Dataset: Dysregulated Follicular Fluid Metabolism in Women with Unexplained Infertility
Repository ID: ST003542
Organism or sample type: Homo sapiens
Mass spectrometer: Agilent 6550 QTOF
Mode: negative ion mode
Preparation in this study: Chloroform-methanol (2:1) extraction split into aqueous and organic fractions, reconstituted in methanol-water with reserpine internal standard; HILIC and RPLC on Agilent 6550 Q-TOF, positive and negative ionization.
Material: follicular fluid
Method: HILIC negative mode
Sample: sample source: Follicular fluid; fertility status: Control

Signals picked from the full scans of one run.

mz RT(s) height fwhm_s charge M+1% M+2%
972.027 37 6.5e2 11 - - -
416.999 37 6.2e2 13 - - -
814.007 37 5.5e2 19 - - -
325.007 39 1.5e3 37 - - -
110.972 39 1.0e3 19 - - -
989.012 39 7.0e2 21 - - -
162.999 39 6.8e2 17 - - -
946.021 39 6.4e2 31 - - -
612.997 39 6.3e2 30 - - -
667.006 39 6.2e2 10 - - -
307.152 39 6.1e2 19 - - -
361.094 43 1.0e3 39 - - -
328.977 43 8.0e2 12 - - -
528.992 43 7.4e2 19 - - -
277.043 43 7.3e2 20 - - -
502.990 43 6.7e2 19 - - -
550.996 43 6.6e2 33 - - -
466.297 43 5.8e2 21 - - -
181.009 45 9.2e2 28 - - -
767.012 45 8.9e2 40 - - -
653.001 45 8.4e2 42 - - -
661.003 45 8.3e2 12 - - -
769.006 47 8.6e2 36 - - -
119.013 47 8.5e2 24 - - -
135.891 47 8.4e2 13 - - -
442.096 47 7.6e2 32 - - -
807.014 47 7.3e2 26 - - -
373.084 47 6.9e2 14 - - -
991.016 47 6.7e2 13 - - -
636.999 47 6.7e2 12 - - -
649.002 47 6.7e2 7 - - -
384.136 47 6.5e2 13 - - -
488.158 47 6.4e2 17 - - -
403.123 47 6.2e2 15 - - -
182.986 47 6.0e2 20 - - -
499.355 47 5.8e2 17 - - -
629.546 47 5.4e2 9 - - -
282.032 48 8.0e2 20 - - -
137.020 48 7.8e2 17 - - -
785.002 48 7.7e2 32 - - -
